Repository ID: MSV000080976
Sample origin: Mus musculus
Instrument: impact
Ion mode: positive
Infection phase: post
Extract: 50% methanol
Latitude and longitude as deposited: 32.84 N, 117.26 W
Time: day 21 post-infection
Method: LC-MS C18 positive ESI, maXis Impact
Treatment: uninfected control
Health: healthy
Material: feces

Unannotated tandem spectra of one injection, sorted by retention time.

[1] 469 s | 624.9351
622.0284 999
117.0952 433
175.1368 329
623.0330 217
419.2280 189
103.0442 172
477.2697 167
361.1838 163
598.3981 148
233.1783 147
535.3094 126
593.3511 111
389.2530 108
157.1280 93

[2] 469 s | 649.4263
117.0953 999
175.1379 700
103.0445 496
637.3781 486
157.1086 468
471.3821 435
579.3385 401
463.2541 394
521.2921 392
620.4153 373
313.2048 368
405.2119 325
255.1602 314
620.9131 305

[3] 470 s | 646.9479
117.0953 999
175.1376 985
643.4340 690
463.2517 479
103.0440 466
643.9301 411
471.3824 409
389.2540 389
99.0859 384
579.3381 380
620.4186 368
131.0755 360
233.1749 308
521.2917 307

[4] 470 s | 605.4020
165.0944 999
117.0950 619
175.1379 432
433.2433 397
576.3857 320
576.8883 319
375.2000 278
103.0438 248
87.0494 244
549.3270 237
157.1274 217
491.2853 215
317.1601 193
233.1810 183

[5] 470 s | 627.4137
117.0960 999
477.2683 730
598.3992 716
593.3508 710
175.1371 693
103.0441 646
419.2279 638
535.3108 635
361.1884 434
233.1777 384
87.0492 373
598.8986 338
313.2018 317
157.1244 311

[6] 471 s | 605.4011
165.0955 999
117.0957 588
576.3871 471
103.0440 390
375.2021 382
175.1362 365
433.2437 355
549.3262 338
491.2829 330
576.8934 330
233.1774 298
389.2518 231
157.1277 221
331.2111 201

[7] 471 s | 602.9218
117.0956 999
175.1364 780
576.3856 564
165.0949 560
433.2420 538
103.0435 505
549.3248 403
233.1790 356
491.2852 343
157.1254 313
375.1987 286
576.8853 268
447.2986 259
161.0883 238

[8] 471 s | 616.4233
103.0436 999
117.0955 974
419.2265 948
613.3791 801
175.1364 592
535.3098 589
233.1782 580
477.2679 567
593.3606 530
613.4368 498
361.1908 489
613.8787 481
99.0843 354
147.0699 315

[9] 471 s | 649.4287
471.3810 999
117.0957 874
131.0728 794
646.4777 512
647.4240 375
463.2542 348
521.2948 341
99.0865 306
103.0443 299
347.1682 292
175.1377 287
637.3757 287
620.4034 276
233.1806 257

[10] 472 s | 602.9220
175.1373 999
117.0951 930
433.2439 917
103.0437 718
576.3879 650
375.2003 629
549.3218 536
165.0959 529
491.2819 522
599.3998 508
99.0848 470
233.1787 445
115.0805 378
161.0842 364

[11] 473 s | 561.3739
561.3663 999
525.3533 409
525.8558 224
131.0759 143
558.0264 106
558.3585 106
558.6954 102
526.3517 76
559.3770 59
117.0951 58
87.0509 38
108.0910 36
175.1382 35
559.0261 32

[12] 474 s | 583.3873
554.3730 999
117.0959 865
554.8726 724
389.2180 470
447.2539 451
175.1370 395
563.3401 261
233.1780 257
313.2018 255
371.2404 254
545.3658 252
117.0594 239
331.1740 199
447.2908 182

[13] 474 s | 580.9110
175.1366 999
117.0957 818
554.3733 817
554.8766 572
505.3022 521
563.3440 418
447.2548 391
555.3737 360
389.2486 353
447.2905 350
115.0804 346
87.0492 305
117.0623 303
389.2100 276

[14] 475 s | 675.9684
131.0745 999
642.4235 296
117.0972 260
674.4060 197
642.9227 173
175.1356 166
672.4260 137
672.9373 104
643.4399 100
99.0860 91
132.0795 89
189.1153 82
673.4319 77
103.0425 69

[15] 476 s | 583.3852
583.3773 999
554.3739 37
175.1365 36
117.0947 31
563.3415 31
447.2581 28
554.8735 27
505.2999 24
389.2145 21
389.2538 16
117.0595 16
313.2008 15
233.1784 15
447.2965 12

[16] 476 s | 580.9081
554.3740 999
117.0961 988
175.1373 700
554.8737 597
505.3011 560
389.2158 554
563.3360 495
99.0843 396
447.2662 385
331.1751 309
117.0581 304
577.8917 282
115.0783 268
157.1038 261

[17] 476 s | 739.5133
737.4871 999
737.9888 838
263.1422 578
459.3598 578
120.0850 411
86.1015 408
116.0750 329
460.3631 206
233.1701 190
117.0953 160
175.1373 140
346.2750 117
364.2872 116
264.1444 101

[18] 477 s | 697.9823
117.0955 999
175.1371 683
694.4557 381
233.1782 289
186.1292 246
131.0747 227
507.2755 207
681.4091 204
115.0793 195
103.0429 162
133.0908 157
313.2016 146
157.1072 144
623.3636 144

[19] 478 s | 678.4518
117.0952 999
175.1369 644
131.0752 355
642.4252 302
103.0442 283
233.1797 269
389.2548 247
99.0859 226
186.1304 212
157.1251 204
405.2132 199
87.0504 172
313.2033 172
463.2535 167

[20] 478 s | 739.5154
737.4866 999
737.9880 879
263.1425 143
459.3584 114
117.0959 69
120.0850 68
86.1015 66
175.1353 55
116.0754 55
233.1745 51
460.3665 35
157.1256 27
115.0808 26
261.1629 26

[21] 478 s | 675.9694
117.0956 999
175.1374 872
233.1766 459
649.4326 267
99.0864 248
87.0498 236
131.0737 234
103.0432 224
389.2549 222
157.1301 210
642.4282 207
186.1280 187
108.0900 175
313.1970 165

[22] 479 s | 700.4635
117.0957 999
175.1361 798
233.1782 391
565.3198 365
681.4005 353
389.2545 331
313.2002 296
507.2806 273
158.0793 263
623.3641 260
157.1085 259
103.0448 254
115.0790 247
391.1947 245

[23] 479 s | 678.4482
117.0962 999
175.1377 749
233.1775 457
521.2938 393
347.1730 361
157.1249 351
157.1077 344
186.1287 335
579.3370 332
87.0499 329
637.3793 294
389.2510 279
99.0855 269
463.2517 269

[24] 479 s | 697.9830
175.1368 999
117.0954 996
694.4620 790
233.1782 416
694.9667 360
186.1282 337
623.3689 318
333.1534 304
103.0440 293
391.2000 275
681.4113 271
157.1060 264
507.2823 250
313.2026 243

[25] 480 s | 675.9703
117.0956 999
175.1374 921
233.1773 331
405.2126 280
103.0443 270
637.3726 255
672.4612 224
186.1289 219
157.1268 202
389.2549 199
579.3371 197
99.0857 194
87.0491 191
347.1694 191

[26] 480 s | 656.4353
117.0954 999
175.1369 639
651.3928 409
103.0437 378
233.1778 372
361.1844 372
593.3542 364
419.2291 343
157.1256 307
535.3134 298
477.2700 278
99.0852 259
447.2964 257
313.2000 232

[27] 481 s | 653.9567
117.0955 999
175.1371 846
233.1779 478
103.0447 454
593.3573 413
419.2263 359
651.3959 347
186.1291 335
477.2703 315
627.4216 300
87.0507 293
535.3076 290
389.2549 282
361.1857 246

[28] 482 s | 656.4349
175.1367 999
117.0957 982
419.2300 582
651.3886 580
593.3525 540
389.2514 500
157.1079 482
477.2702 475
535.3099 450
233.1788 445
361.1873 419
627.4191 372
313.2049 368
103.0451 359

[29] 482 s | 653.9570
117.0955 999
175.1385 788
233.1794 514
593.3499 504
419.2271 482
103.0439 477
651.3945 431
361.1863 408
477.2675 402
535.3093 355
389.2541 345
186.1284 326
99.0850 319
313.2000 314

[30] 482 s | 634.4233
117.0954 999
175.1378 706
549.3245 628
433.2405 579
607.3672 537
605.4091 526
103.0441 508
491.2836 450
375.2028 412
157.1280 354
87.0484 320
233.1761 294
157.1066 271
447.2947 266

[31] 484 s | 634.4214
117.0956 999
175.1372 543
375.2003 409
605.4092 395
103.0436 378
491.2848 376
607.3696 375
433.2400 349
233.1780 336
549.3229 304
99.0837 277
371.2395 219
115.0789 211
161.0863 208

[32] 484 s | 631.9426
117.0958 999
175.1373 751
103.0436 518
375.2017 458
233.1776 391
607.3703 371
433.2478 360
491.2837 335
549.3240 325
605.4068 325
108.0900 322
605.9136 289
313.2045 280
157.1253 250

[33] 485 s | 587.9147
554.3736 999
554.8774 560
131.0739 465
175.1373 284
117.0960 240
157.1267 166
555.3842 165
389.2509 130
447.2958 127
133.0908 123
331.2124 122
533.0137 118
505.3394 110
108.0915 95

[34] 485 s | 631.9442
117.0960 999
175.1366 958
628.4299 725
433.2440 609
491.2861 600
375.1981 553
103.0437 543
115.0802 524
629.4328 486
607.3702 475
389.2551 389
157.1272 375
549.3270 361
161.0854 338

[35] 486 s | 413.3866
149.1007 999
189.1307 358
151.0778 144
190.1317 84
150.1019 70
203.1465 57
175.1171 52
174.1076 38
177.0940 34
121.1050 34
191.1038 32
176.1178 30
105.0760 28
135.1234 27

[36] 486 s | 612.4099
117.0953 999
583.8982 913
583.3968 775
563.3423 613
175.1380 607
447.2620 576
117.0584 473
505.3008 413
313.2017 399
389.2151 389
279.2350 370
99.0853 296
390.2250 296
564.3464 292

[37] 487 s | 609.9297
117.0957 999
583.3966 747
175.1379 605
583.8989 489
505.2952 459
117.0597 428
389.2159 424
447.2564 324
115.0791 280
606.4081 253
563.3500 244
233.1785 242
108.0922 211
157.1089 203

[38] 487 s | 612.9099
583.3912 999
117.0956 623
447.2591 520
583.8965 487
389.2182 379
175.1363 360
389.2530 352
505.2965 349
157.1088 345
313.2065 298
186.1288 296
563.3453 273
233.1789 255
117.0597 253

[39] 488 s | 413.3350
149.0997 999
189.1301 300
150.1008 120
175.1158 113
151.0807 112
191.1095 82

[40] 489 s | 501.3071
499.3416 999

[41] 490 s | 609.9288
326.2169 999
325.2139 780
117.0963 588
117.0580 386
389.2207 295
175.1374 278
233.1778 275
583.3931 268
447.2635 267
313.1988 241
583.8915 216
607.4050 206
563.3406 188
606.4059 183

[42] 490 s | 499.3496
497.3606 999
481.3305 255
262.1579 129
497.2389 118
177.0973 110
89.0666 91
276.1720 91

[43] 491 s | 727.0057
117.0952 999
175.1373 866
723.4840 490
233.1780 414
623.3588 335
186.1277 325
99.0861 287
157.1264 277
103.0432 252
449.2372 246
87.0497 242
681.4041 228
108.0915 227
723.9905 227

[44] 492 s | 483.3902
481.3663 999
481.2569 331
321.2786 117
399.3279 95
453.3721 55
480.3152 54
331.2643 49
395.2926 37
465.3667 36
451.3512 33
194.1365 26
400.3299 25
481.1851 23

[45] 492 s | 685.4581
117.0954 999
175.1369 732
651.3906 409
186.1280 400
477.2678 395
103.0431 379
233.1775 377
593.3487 374
535.3087 342
419.2270 314
389.2526 311
157.1261 276
157.1086 251
255.1592 250

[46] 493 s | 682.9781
175.1369 999
117.0951 951
233.1782 650
419.2291 391
593.3514 389
157.1078 383
157.1257 373
361.1886 345
389.2520 339
535.3063 333
186.1276 306
103.0428 304
477.2677 293
651.3940 290

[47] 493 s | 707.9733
117.0958 999
175.1365 712
186.1290 338
463.2557 326
637.3771 317
695.4189 298
103.0437 269
347.1713 267
447.2910 258
405.2112 253
233.1776 251
389.2535 242
521.2986 234
331.2108 223

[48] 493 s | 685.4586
117.0957 999
175.1366 832
419.2276 521
535.3113 496
651.3921 494
233.1779 420
389.2534 388
477.2693 364
99.0857 362
313.2014 339
593.3522 326
157.1097 324
103.0443 319
186.1279 307

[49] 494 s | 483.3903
481.3662 999
481.2597 251
453.3760 238
321.2733 152
187.0384 92
454.3792 64
399.3231 59

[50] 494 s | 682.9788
117.0953 999
175.1362 826
233.1773 507
593.3510 496
651.3952 460
679.4570 392
157.1269 379
157.1085 349
419.2256 349
186.1290 337
477.2704 332
361.1857 328
87.0502 295
389.2563 289

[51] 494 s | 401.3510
109.0694 999
97.0695 620
383.3345 285
123.0856 236
299.2401 180
121.1053 118
133.1066 111
365.3214 96
107.0904 87
147.1208 87
110.0718 79
384.3377 78
145.1055 76
281.2321 71

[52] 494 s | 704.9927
701.4705 999
117.0954 748
175.1382 506
701.9748 490
233.1794 284
695.4237 258
637.3796 220
389.2534 211
115.0807 207
103.0449 203
186.1293 172
579.3338 166
331.2124 164
157.1265 161

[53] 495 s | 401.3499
109.0695 999
97.0698 623
401.3440 340
383.3339 245
123.0848 199
299.2400 136
147.1214 105
109.1061 102
177.1305 96
149.1369 91
135.1216 89
159.1217 83
365.3226 82
271.2095 81

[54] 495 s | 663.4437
117.0960 999
175.1368 937
433.2406 681
103.0443 580
491.2821 553
607.3677 552
389.2525 535
447.2954 534
375.2025 491
313.2013 454
549.3325 435
157.1087 424
99.0843 418
233.1778 405

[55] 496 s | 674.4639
117.0970 999
671.4293 844
175.1365 494
671.9213 479
651.3940 461
670.9247 422
103.0434 407
99.0851 397
419.2278 382
477.2704 376
131.0756 362
233.1780 359
115.0789 357
593.3561 343

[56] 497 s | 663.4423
663.4324 999
117.0962 53
433.2445 46
491.2862 44
175.1367 39
103.0436 35
375.2031 30
389.2543 29
607.3599 26
549.3303 26
661.4642 25
99.0848 24
447.2908 22
233.1781 22

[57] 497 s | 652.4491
117.0957 999
607.3693 775
175.1379 663
649.4034 565
650.4069 490
375.1998 479
491.2847 468
131.0729 466
233.1779 459
103.0449 453
549.3350 388
619.4036 386
433.2428 360
115.0798 311

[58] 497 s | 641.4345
117.0957 999
581.3809 848
175.1355 822
563.3386 566
505.2980 470
389.2202 446
612.4124 426
115.0801 421
186.1258 386
582.0486 385
612.9244 363
621.3866 360
157.1275 325
117.0586 307

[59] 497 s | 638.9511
117.0944 999
175.1359 694
612.4147 502
233.1782 428
581.7219 412
635.4068 334
505.2997 318
612.9189 301
115.0805 294
389.2195 256
99.0848 255
563.3400 241
447.2617 240
157.1271 236

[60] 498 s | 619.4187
583.3929 999
583.8976 611
540.0094 541
175.1370 382
337.2394 344
117.0948 275
131.0746 258
389.2535 207
279.2336 192
477.9993 191
597.0590 191
447.2944 187
617.4313 174
99.0854 165

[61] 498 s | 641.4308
175.1342 999
117.0963 987
389.2528 978
612.4208 822
115.0801 800
621.3889 717
612.9192 692
233.1795 657
117.0597 642
563.3400 611
389.2156 566
447.2575 525
505.3322 433
505.3038 421

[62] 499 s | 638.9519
117.0960 999
175.1365 846
117.0593 548
233.1777 520
505.3016 475
447.2596 461
563.3371 436
389.2157 412
331.2113 342
389.2504 322
612.9152 321
612.4146 301
635.4029 294
99.0848 247

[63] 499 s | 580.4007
117.0955 999
447.2921 866
389.2515 599
539.3054 547
313.1996 508
175.1357 477
429.2890 468
89.0653 420
331.2134 389
505.3423 358
563.3788 337
115.0804 320
133.0916 319
157.1272 270

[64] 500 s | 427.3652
165.0954 999
149.0999 256
205.1256 154
166.0990 108
203.1095 108
191.1106 101
163.1179 91
247.0998 90
427.3588 89
177.0959 86
219.1436 80
109.1066 78
177.1326 72
95.0933 65

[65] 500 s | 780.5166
780.5062 999
117.0955 100
186.1276 78
175.1372 67
725.4285 48
99.0856 44
667.3895 44
233.1770 41
157.1079 39
157.1263 37
693.9929 37
389.2555 37
447.2961 32
313.2021 31

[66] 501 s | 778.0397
117.0959 999
774.5193 912
175.1368 797
233.1775 447
775.0134 322
186.1271 297
99.0855 296
389.2538 277
115.0798 263
103.0440 260
157.1088 260
667.3857 257
693.9907 245
313.2033 232

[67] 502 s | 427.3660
165.0952 999
205.1257 201
191.1095 189
177.0944 162
149.1004 160
203.1109 122
166.1004 90
163.1148 81
203.1450 57
69.0760 54
231.1412 48
137.0975 47
219.1411 47
189.0996 45

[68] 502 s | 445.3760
165.0950 999
205.1265 212
191.1101 165
149.1020 162
177.0943 118
166.0985 116
427.3597 99
203.1134 82
123.1199 78
443.3315 69
221.0511 68
163.1165 67
97.1032 58
428.3586 55

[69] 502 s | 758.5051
117.0950 999
175.1379 745
157.1083 530
157.1264 480
233.1780 447
389.2504 441
739.4448 435
681.4045 404
623.3630 402
447.2976 365
186.1288 327
507.2792 323
449.2353 291
313.2008 289

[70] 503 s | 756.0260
117.0962 999
175.1369 826
752.5065 658
711.9562 533
233.1785 398
739.4452 338
623.3639 308
186.1268 292
752.0020 265
753.0062 264
389.2538 264
157.1089 260
681.4061 260
157.1229 258

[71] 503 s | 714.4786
117.0952 999
175.1371 643
709.4355 377
103.0440 363
419.2251 363
651.3919 317
233.1780 302
535.3076 282
186.1290 279
389.2535 270
99.0855 261
447.2928 246
313.2033 240
361.1820 225

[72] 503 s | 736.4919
117.0957 999
175.1369 927
389.2516 539
186.1280 517
447.2936 476
233.1776 457
157.1255 424
157.1085 348
695.4193 347
579.3370 344
331.2126 340
505.3346 337
115.0798 315
103.0435 314

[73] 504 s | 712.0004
117.0956 999
175.1375 865
233.1772 427
709.4396 330
103.0444 324
157.1271 309
108.0910 297
651.3955 280
99.0860 258
157.1078 252
535.3100 236
593.3546 229
87.0495 224
419.2268 222

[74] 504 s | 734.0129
117.0959 999
175.1376 791
389.2527 400
233.1774 377
730.4913 318
695.4276 313
99.0847 287
447.2947 277
103.0435 264
463.2526 257
157.1268 254
405.2137 243
505.3306 238
637.3734 237

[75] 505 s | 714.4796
117.0958 999
175.1372 778
389.2520 550
709.4341 540
651.3912 482
361.1860 477
186.1283 476
157.1082 457
535.3108 443
419.2255 431
233.1796 426
593.3530 410
313.2003 399
477.2643 365

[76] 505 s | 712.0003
117.0952 999
175.1363 722
233.1783 396
651.3926 393
709.4380 382
157.1253 366
593.3488 354
389.2526 336
477.2681 332
447.2908 321
419.2263 314
186.1285 312
535.3101 294
115.0806 294

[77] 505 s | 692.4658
117.0954 999
175.1380 685
233.1798 478
607.3663 367
549.3274 363
433.2425 360
103.0445 355
491.2820 340
389.2532 328
99.0848 318
665.4107 312
313.2002 300
157.1265 298
447.2943 287

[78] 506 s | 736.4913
117.0960 999
175.1369 693
389.2533 360
447.2951 342
99.0851 297
521.2958 280
695.4167 272
233.1780 265
637.3774 243
157.1083 239
463.2574 236
579.3328 232
505.3367 216
186.1276 209

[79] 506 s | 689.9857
117.0960 999
175.1373 847
233.1781 451
99.0857 443
491.2850 390
607.3688 356
103.0428 332
389.2545 332
665.4110 330
447.2947 299
549.3287 292
157.1251 290
375.2001 278
313.2004 278

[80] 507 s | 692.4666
117.0958 999
175.1372 744
103.0442 557
433.2400 538
607.3674 478
665.4174 473
389.2513 450
549.3255 421
157.1262 404
375.2003 399
491.2832 381
313.1989 372
447.2968 329
233.1781 316

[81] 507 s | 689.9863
117.0955 999
175.1360 890
233.1786 490
607.3646 476
157.1262 439
103.0439 420
389.2542 399
665.4101 379
549.3279 370
157.1092 369
447.2963 367
491.2892 341
186.1280 339
115.0805 289

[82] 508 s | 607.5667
369.3542 999
370.3580 304
285.2609 140
257.2301 138
149.1371 124
189.1677 115
203.1837 111
205.1988 110
163.1521 103
179.1833 102
243.2146 100
109.1061 92
135.1216 92
217.1982 85

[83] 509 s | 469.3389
187.0408 999
188.0431 109
205.0532 67

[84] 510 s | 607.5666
369.3542 999
370.3566 289
189.1679 168
149.1370 151
203.1835 135
285.2597 128
109.1065 124
205.1977 116
135.1212 115
243.2149 107
257.2293 103
163.1523 95
95.0906 94
121.1054 91

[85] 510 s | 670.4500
670.4403 999
175.1374 81
117.0960 69
505.3011 40
447.2613 39
641.4377 35
233.1786 33
117.0595 33
389.2539 31
621.3879 29
641.9362 26
563.3430 20
389.2136 19
99.0869 17

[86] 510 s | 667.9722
117.0958 999
665.0994 970
175.1373 870
664.7662 675
665.4361 559
447.2574 487
233.1784 452
389.2524 372
641.4379 320
117.0589 312
115.0799 301
447.2921 300
157.1270 280
389.2152 271

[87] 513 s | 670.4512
117.0943 999
447.2993 537
563.3425 527
175.1362 524
447.2538 485
621.3823 451
233.1788 442
389.2181 423
641.9366 420
389.2486 395
641.4401 395
505.2979 390
610.4056 372
117.0588 355

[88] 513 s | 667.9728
664.7653 999
665.0994 965
665.4381 672
117.0954 602
664.4518 574
175.1372 468
665.7663 401
117.0597 270
664.9492 257
447.2543 236
99.0859 233
621.3817 213
233.1761 206
115.0807 203

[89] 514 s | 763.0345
117.0956 999
175.1366 708
233.1785 449
447.2956 261
186.1274 256
157.1249 238
389.2521 229
753.4592 227
759.5150 219
463.2529 214
695.4181 214
99.0854 207
637.3723 196
115.0802 188

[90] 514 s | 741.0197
117.0958 999
175.1365 942
447.2931 416
157.1272 407
233.1774 400
389.2521 381
115.0788 354
157.1080 316
186.1277 311
99.0855 305
87.0502 259
103.0442 254
737.4980 250
505.3363 248

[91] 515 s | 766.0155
117.0955 999
175.1369 793
447.2932 533
233.1788 447
186.1293 437
753.4603 435
695.4202 415
157.1087 400
637.3755 373
389.2536 358
579.3365 356
157.1260 351
521.2939 332
115.0790 323
